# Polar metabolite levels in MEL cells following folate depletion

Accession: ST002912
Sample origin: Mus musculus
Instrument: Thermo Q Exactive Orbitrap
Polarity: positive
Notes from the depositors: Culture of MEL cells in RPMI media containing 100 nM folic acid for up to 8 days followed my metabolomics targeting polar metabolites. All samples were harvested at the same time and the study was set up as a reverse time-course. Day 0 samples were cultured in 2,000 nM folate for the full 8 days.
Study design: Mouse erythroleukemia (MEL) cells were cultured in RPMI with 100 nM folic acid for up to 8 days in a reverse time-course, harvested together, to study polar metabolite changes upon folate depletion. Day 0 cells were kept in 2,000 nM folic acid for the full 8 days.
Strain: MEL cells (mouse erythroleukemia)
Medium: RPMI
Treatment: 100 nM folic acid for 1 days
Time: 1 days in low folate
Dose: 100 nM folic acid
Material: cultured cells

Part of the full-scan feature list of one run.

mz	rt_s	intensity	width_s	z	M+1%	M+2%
329.145	552	5.5e6	16	1	16	2
237.108	552	1.2e6	16	-	-	-
147.076	554	1.4e8	7	-	-	-
664.116	557	4.4e7	16	1	24	5
146.092	557	7.1e6	14	-	-	-
123.055	557	6.1e6	11	1	6	-
332.561	557	3.8e6	10	2	25	-
73.790	557	1.5e6	9	-	-	-
686.097	557	1.4e6	14	1	23	-
73.789	557	1.0e6	14	-	-	-
104.107	559	9.9e6	14	1	6	-
169.058	559	2.6e6	14	-	-	-
147.070	561	2.8e6	16	-	-	-
147.069	561	1.4e6	14	-	-	-
220.081	561	1.2e6	11	-	-	-
147.124	561	8.5e5	11	-	-	-
130.050	563	1.6e8	16	1	5	-
148.080	563	2.5e7	14	1	1	-
84.044	563	1.0e7	14	1	4	-
148.073	563	3.2e6	18	-	-	-
149.081	563	2.6e6	16	-	-	-
101.071	563	2.1e6	16	-	-	-
147.030	563	8.5e5	11	-	-	-
102.055	566	9.2e5	18	-	-	-
250.047	566	8.1e5	13	1	14	-
130.054	566	7.8e5	16	-	-	-
378.083	568	3.9e6	27	-	-	-
382.042	568	9.5e5	17	-	-	-
420.107	569	3.6e6	11	1	16	3
473.119	570	6.8e6	13	1	14	2
383.039	571	3.8e6	18	-	-	-
133.061	572	1.4e8	14	1	4	1
177.039	572	7.6e7	20	1	7	1
141.018	572	1.3e7	20	1	7	1
116.034	572	1.1e7	11	1	4	-
194.066	572	1.1e7	20	1	7	1
87.055	572	8.0e6	11	1	3	-
129.018	572	4.2e6	18	-	-	-
155.043	572	2.8e6	11	-	-	-
493.110	572	2.4e6	11	1	20	5
251.069	572	2.4e6	10	-	-	-
95.013	572	1.8e6	20	-	-	-
134.058	572	1.1e6	11	-	-	-
377.087	572	1.1e6	26	-	-	-
74.024	572	9.9e5	14	-	-	-
255.016	572	8.2e5	19	-	-	-
90.055	575	5.1e6	11	-	-	-
104.071	575	1.3e6	14	-	-	-
159.029	575	1.3e6	20	-	-	-
133.066	575	8.9e5	9	-	-	-
199.021	577	3.1e7	18	1	6	1
361.057	577	3.7e6	23	-	-	-
372.044	577	2.3e6	17	2	31	-
214.995	577	2.0e6	18	1	7	-
284.028	577	1.2e6	17	2	21	-
360.060	577	1.1e6	23	-	-	-
364.056	577	9.7e5	18	2	37	-
276.998	577	8.3e5	17	-	-	-
375.053	578	3.8e6	17	1	14	-
375.040	579	2.9e6	24	1	20	18
551.073	579	1.5e6	25	-	-	-
308.115	579	1.0e6	10	-	-	-
200.076	579	9.5e5	11	-	-	-
311.094	580	7.8e6	9	1	8	5
391.018	580	1.3e6	27	1	18	-
308.091	582	5.4e8	10	1	11	4
179.048	582	2.7e6	14	-	-	-
298.096	582	2.6e6	15	1	11	-
567.050	582	1.8e6	25	-	-	-
76.022	582	1.6e6	14	-	-	-
252.071	582	1.6e6	7	-	-	-
233.059	582	1.3e6	14	-	-	-
399.144	584	1.8e7	15	1	16	5
330.072	584	5.4e6	10	1	9	5
615.174	584	1.7e6	9	-	-	-
162.076	584	1.4e6	16	-	-	-
346.046	584	9.6e5	8	1	16	-
84.044	586	7.4e6	11	-	-	-
252.107	586	1.6e6	8	1	14	-
491.157	587	6.0e6	9	1	16	2
513.139	587	1.1e6	14	1	36	-
216.063	588	3.7e6	14	-	-	-
184.061	588	2.8e6	14	-	-	-
184.007	588	2.4e6	9	-	-	-
183.990	588	1.5e6	18	-	-	-
184.091	588	1.3e6	14	-	-	-
184.153	588	8.3e5	7	-	-	-
184.082	591	8.4e6	16	-	-	-
206.055	591	8.0e6	20	1	6	-
98.984	591	1.5e6	14	-	-	-
184.073	593	1.4e9	18	1	5	1
148.060	593	5.3e8	16	1	0	1
367.139	593	8.3e7	11	1	10	1
130.050	593	5.7e7	18	1	4	-
149.064	593	2.9e7	18	1	2	-
84.044	593	1.1e7	7	1	5	-
102.055	593	9.2e6	14	1	4	-
185.071	593	4.1e6	18	-	-	-
125.000	593	3.2e6	14	-	-	-
389.121	593	1.3e6	14	-	-	-
427.106	593	1.1e6	11	1	7	-
353.108	593	1.1e6	10	1	4	-
550.205	593	9.1e5	9	-	-	-
86.096	593	8.5e5	18	-	-	-
262.050	595	1.4e7	18	-	-	-
184.067	595	6.4e6	14	-	-	-
154.074	595	3.4e6	16	-	-	-
148.054	595	3.0e6	16	-	-	-
317.083	595	8.5e5	10	1	7	-
446.068	595	7.9e5	16	1	23	-
222.029	597	1.2e6	18	-	-	-
560.079	600	7.8e5	9	-	-	-
134.045	604	8.4e6	11	-	-	-
139.055	604	1.5e6	11	-	-	-
428.036	609	8.8e6	13	1	10	3
74.096	609	3.1e6	14	-	-	-
489.114	609	2.7e6	13	1	17	3
348.070	609	7.9e5	19	1	12	8
234.108	611	1.3e6	16	1	9	-
339.070	612	1.3e7	11	1	9	2
118.086	616	4.3e6	530	-	-	-
315.058	617	1.7e6	13	-	-	-
608.089	618	1.4e7	16	1	20	5
245.113	618	8.0e6	14	1	10	-
296.064	618	4.6e6	11	1	9	1
204.086	618	4.5e6	16	1	8	-
615.154	618	1.5e6	14	1	22	6
630.071	618	1.2e6	16	1	19	-
324.059	618	9.5e5	14	1	13	-
138.055	618	8.6e5	14	-	-	-
166.071	620	7.9e5	16	-	-	-
260.053	625	2.6e6	10	1	6	-
231.097	632	4.1e6	14	1	10	-
241.031	634	1.6e6	14	1	7	-
349.054	634	1.5e6	13	1	9	2
249.045	634	1.3e6	12	-	-	-
146.165	636	1.4e6	18	1	8	-
144.982	641	8.1e5	73	-	-	-
243.026	648	2.1e6	25	1	7	-
335.073	651	2.6e6	12	1	10	3
273.037	657	6.2e6	14	1	7	2
261.037	657	1.1e6	13	1	6	-
627.948	664	1.1e6	16	1	27	20
508.002	666	7.2e7	13	1	12	3
529.971	666	1.9e7	14	1	25	15
212.095	666	1.2e7	32	1	8	5
570.998	666	1.0e7	14	1	27	16
287.063	666	3.4e6	13	1	7	2
546.999	666	2.0e6	14	1	24	17
545.949	666	1.8e6	10	1	11	3
348.070	666	1.7e6	18	1	11	3
586.976	666	9.8e5	14	1	14	-
338.341	666	8.3e5	107	1	24	-
551.953	666	8.1e5	16	1	25	14
428.036	668	3.3e6	16	1	11	3
136.062	668	1.5e6	21	1	6	-
405.009	673	3.6e6	13	1	10	2
584.088	673	2.7e6	16	1	19	6
422.035	673	1.9e6	13	1	11	3
291.129	675	3.6e6	12	1	10	1
744.082	675	1.1e6	16	1	26	-
191.066	678	1.3e6	16	1	7	-
123.055	682	1.3e6	28	1	7	-
261.037	685	1.9e6	10	1	6	2
427.095	686	5.7e6	12	1	13	7
283.019	686	8.0e5	12	1	5	-
362.119	687	2.6e6	12	1	13	2
225.016	687	1.8e6	12	1	6	-
278.063	687	1.7e6	12	1	8	2
431.102	687	1.6e6	11	1	11	8
243.026	687	1.3e6	12	1	7	-
127.039	687	1.0e6	12	1	5	-
375.114	689	3.8e6	13	1	14	2
242.642	689	2.1e6	19	1	4	-
470.080	693	2.2e6	14	1	16	4
203.150	696	3.7e6	21	1	8	-
467.997	709	1.7e6	13	1	10	3
489.966	709	1.0e6	14	1	20	14
344.109	712	1.6e6	13	1	14	2
146.165	713	1.0e6	33	1	8	-
613.158	715	1.2e7	14	1	25	10
307.083	715	2.1e6	12	2	22	-
619.166	715	1.7e6	14	1	19	10
616.162	715	1.1e6	14	1	21	14
635.141	715	1.0e6	14	1	24	10
249.071	727	8.6e5	14	1	10	-
444.031	728	9.0e5	23	1	13	-
502.002	729	7.2e6	13	1	11	3
484.975	729	6.3e6	13	1	10	3
506.944	729	3.4e6	14	1	23	15
547.972	729	1.6e6	14	1	23	14
523.971	729	9.9e5	14	1	21	10
322.992	731	5.6e6	14	1	7	2
341.003	731	5.3e6	14	1	7	2
238.092	736	9.6e5	16	1	9	-
256.030	736	9.6e5	13	1	13	13
189.160	745	2.0e6	19	1	9	-
483.991	748	5.3e6	13	1	11	3
505.960	748	1.9e6	14	1	25	14
152.047	752	9.4e5	536	-	-	-
161.128	764	1.4e6	9	-	-	-
146.165	771	1.6e6	26	1	8	-
161.128	774	2.6e6	14	1	7	2
306.075	779	9.7e5	14	1	11	4
523.998	789	4.9e6	13	1	11	3
545.965	789	1.2e6	15	1	24	18
563.977	789	9.0e5	16	1	21	14
455.081	795	1.7e6	12	1	16	3
714.642	802	9.5e5	39	-	-	-
714.726	807	1.0e6	37	-	-	-
155.127	822	3.6e6	9	-	-	-
147.113	822	1.7e6	10	1	7	2
74.096	825	3.9e6	21	-	-	-
246.181	825	1.3e6	18	1	11	-
144.982	825	9.3e5	185	-	-	-
137.103	825	8.9e5	18	-	-	-
74.096	835	3.6e6	10	-	-	-
127.098	850	1.0e6	7	-	-	-
130.097	853	1.7e6	7	-	-	-
74.096	859	4.2e6	25	-	-	-
175.119	861	1.2e8	25	1	7	-
146.165	861	4.1e6	118	-	-	-
127.098	861	1.9e6	6	-	-	-
176.116	861	1.6e6	25	1	7	-
349.230	862	1.3e6	13	1	14	-
197.101	862	1.2e6	23	1	7	-
185.127	863	9.8e6	28	-	-	-
127.098	866	1.8e6	10	1	6	-
74.096	881	4.5e6	18	-	-	-
74.097	911	3.6e6	6	-	-	-
146.165	929	3.1e6	118	-	-	-
74.096	949	4.2e6	12	-	-	-
74.096	959	3.9e6	6	-	-	-
74.096	968	3.9e6	11	-	-	-
74.096	973	3.9e6	12	-	-	-
74.096	985	3.9e6	9	-	-	-
74.096	994	4.1e6	11	-	-	-
74.097	1017	3.4e6	6	-	-	-
74.096	1020	3.9e6	6	-	-	-
158.165	1024	7.9e5	139	-	-	-
74.096	1029	4.1e6	12	-	-	-
74.096	1035	3.8e6	14	-	-	-
74.096	1049	3.6e6	8	-	-	-
74.096	1053	3.6e6	6	-	-	-
74.096	1058	3.7e6	6	-	-	-
74.096	1070	3.6e6	18	-	-	-
74.096	1107	3.7e6	11	-	-	-
74.096	1112	3.1e6	6	-	-	-
128.953	1113	1.5e6	11	-	-	-
146.165	1118	4.3e6	99	1	8	-
74.096	1119	3.2e6	6	-	-	-
74.096	1131	3.6e6	14	-	-	-
128.948	1133	1.4e6	11	-	-	-
74.096	1137	3.1e6	6	-	-	-
74.096	1141	3.1e6	10	-	-	-
486.864	1143	8.2e6	29	1	7	3
800.811	1143	2.3e6	26	-	-	-
643.837	1143	1.8e6	26	-	-	-
875.774	1143	9.9e5	21	-	-	-
561.828	1143	9.8e5	21	-	-	-
842.801	1143	8.4e5	20	-	-	-
274.910	1144	7.0e7	31	1	2	2
168.946	1144	4.8e7	34	1	1	-
340.881	1144	4.3e7	29	1	4	-
380.874	1144	2.7e7	29	1	4	-
446.846	1144	2.4e7	27	-	-	-
486.838	1144	1.2e7	24	-	-	-
530.828	1144	6.7e6	24	-	-	-
636.792	1144	5.9e6	24	-	-	-
614.810	1144	5.7e6	26	1	10	4
676.810	1144	5.1e6	26	-	-	-
658.773	1144	4.8e6	26	1	7	-
592.802	1144	4.1e6	24	1	7	-
738.811	1144	3.2e6	24	1	12	-
782.774	1144	2.6e6	24	-	-	-
358.892	1144	2.5e6	27	-	-	-
235.921	1144	2.5e6	34	-	-	-
804.757	1144	2.3e6	21	1	14	-
760.792	1144	2.0e6	24	-	-	-
581.837	1144	1.9e6	21	-	-	-
128.948	1144	1.8e6	10	-	-	-
707.810	1144	1.7e6	20	-	-	-
665.819	1144	1.6e6	21	-	-	-
130.958	1144	1.6e6	23	-	-	-
742.756	1144	1.5e6	23	-	-	-
694.846	1144	1.5e6	27	-	-	-
826.738	1144	1.4e6	26	-	-	-
749.801	1144	1.3e6	21	-	-	-
758.819	1144	1.2e6	20	-	-	-
917.766	1144	1.1e6	18	-	-	-
550.838	1144	1.1e6	23	-	-	-
519.838	1144	1.0e6	17	-	-	-
802.783	1144	9.5e5	21	-	-	-
466.855	1144	9.4e5	20	-	-	-
729.793	1144	9.3e5	21	-	-	-
605.791	1144	8.7e5	21	-	-	-
813.774	1144	8.3e5	21	-	-	-
886.765	1144	8.0e5	23	-	-	-
526.883	1144	6.6e6	31	1	8	-
464.882	1144	6.4e6	30	-	-	-
380.900	1145	6.2e6	31	-	-	-
632.846	1145	4.7e6	28	1	10	-
358.918	1145	2.9e6	33	1	8	-
727.820	1145	2.2e6	21	-	-	-
906.775	1145	2.2e6	23	1	17	-
769.810	1145	1.8e6	21	-	-	-
674.837	1145	1.6e6	23	-	-	-
884.793	1145	1.4e6	27	-	-	-
833.784	1145	1.3e6	18	1	22	-
590.856	1145	1.1e6	24	-	-	-
319.903	1145	1.0e6	27	-	-	-
128.953	1147	2.5e8	37	1	1	-
234.917	1147	9.7e7	34	-	-	-
296.918	1147	1.5e7	33	1	4	-
424.864	1147	1.4e7	29	1	6	3
402.882	1147	1.4e7	31	1	5	3
570.846	1147	7.3e6	27	-	-	-
508.846	1147	7.2e6	24	1	7	-
252.928	1147	6.0e6	31	-	-	-
654.828	1147	5.9e6	26	-	-	-
716.829	1147	4.2e6	24	1	10	4
698.791	1147	4.0e6	24	-	-	-
822.793	1147	2.8e6	27	-	-	-
212.936	1147	2.1e6	34	-	-	-
696.819	1147	2.0e6	21	1	14	-
274.935	1147	1.8e6	31	-	-	-
811.802	1147	1.8e6	23	-	-	-
764.737	1147	1.6e6	24	-	-	-
610.864	1147	1.4e6	31	-	-	-
853.793	1147	1.4e6	23	-	-	-
447.849	1147	1.2e6	26	1	47	-
895.784	1147	1.0e6	24	-	-	-
497.855	1147	1.0e6	24	-	-	-
603.819	1147	8.9e5	21	-	-	-
583.810	1147	8.1e5	20	-	-	-
318.899	1148	2.4e7	31	-	-	-
552.810	1148	1.1e7	26	-	-	-
592.828	1148	5.9e6	26	1	8	3
208.938	1148	5.7e6	33	-	-	-
685.828	1148	2.1e6	26	1	14	-
601.847	1148	1.9e6	26	-	-	-
314.902	1148	1.8e6	30	-	-	-
612.837	1148	1.8e6	24	-	-	-
623.828	1148	1.5e6	20	-	-	-
780.802	1148	1.5e6	23	-	-	-
718.802	1148	1.4e6	20	-	-	-
791.792	1148	1.4e6	21	-	-	-
539.847	1148	1.4e6	20	-	-	-
864.783	1148	1.4e6	18	-	-	-
634.819	1148	1.3e6	23	-	-	-
698.765	1148	1.3e6	24	-	-	-
420.866	1148	1.0e6	18	-	-	-
342.886	1148	9.1e5	25	-	-	-
771.783	1148	8.5e5	17	-	-	-
656.801	1148	8.4e5	23	-	-	-
709.782	1148	7.9e5	16	-	-	-
548.865	1150	4.9e6	27	-	-	-
720.774	1150	2.9e6	24	-	-	-
844.774	1150	1.2e6	21	-	-	-
236.921	1150	1.1e6	34	-	-	-
559.855	1150	1.1e6	28	-	-	-
128.958	1151	1.9e6	34	-	-	-
128.949	1151	1.6e6	10	-	-	-
928.758	1151	1.5e6	23	-	-	-
435.855	1151	1.1e6	24	-	-	-
687.801	1151	1.0e6	18	-	-	-
968.775	1151	9.4e5	23	-	-	-
667.792	1151	8.5e5	21	-	-	-
541.819	1152	1.3e6	14	-	-	-
528.856	1152	1.1e6	16	-	-	-
128.949	1154	1.8e6	18	-	-	-
144.927	1164	2.2e6	6	-	-	-
128.948	1164	1.2e6	6	-	-	-
74.096	1167	3.2e6	48	-	-	-
250.891	1174	5.2e6	11	1	2	7
290.884	1174	2.6e6	10	1	2	8
356.855	1174	1.3e6	11	1	4	7
334.874	1174	1.0e6	12	1	4	6
160.901	1177	7.4e6	6	-	-	-
184.920	1177	4.5e6	13	1	1	7
162.899	1177	1.0e6	6	-	-	-
144.927	1178	2.3e7	15	1	1	8
306.858	1178	1.3e6	8	1	3	16
266.865	1180	3.3e6	9	1	2	13
200.894	1181	3.9e6	13	1	1	14
78.956	1181	2.8e6	20	-	-	-
322.832	1181	9.4e5	10	1	2	20
160.901	1183	2.4e7	7	-	-	-
162.899	1183	3.5e6	7	-	-	-
282.839	1184	3.1e6	13	1	3	20
94.930	1186	6.9e6	7	-	-	-
338.806	1186	7.9e5	15	-	-	-
260.857	1187	1.1e6	22	1	3	-
216.868	1188	4.6e6	23	1	1	26
300.811	1188	1.2e6	22	-	-	-
94.930	1190	9.0e6	4	-	-	-
298.813	1191	4.3e6	20	-	-	-
354.779	1191	1.0e6	19	1	2	34
360.813	1191	9.8e5	21	-	-	-
398.769	1191	9.5e5	19	-	-	-
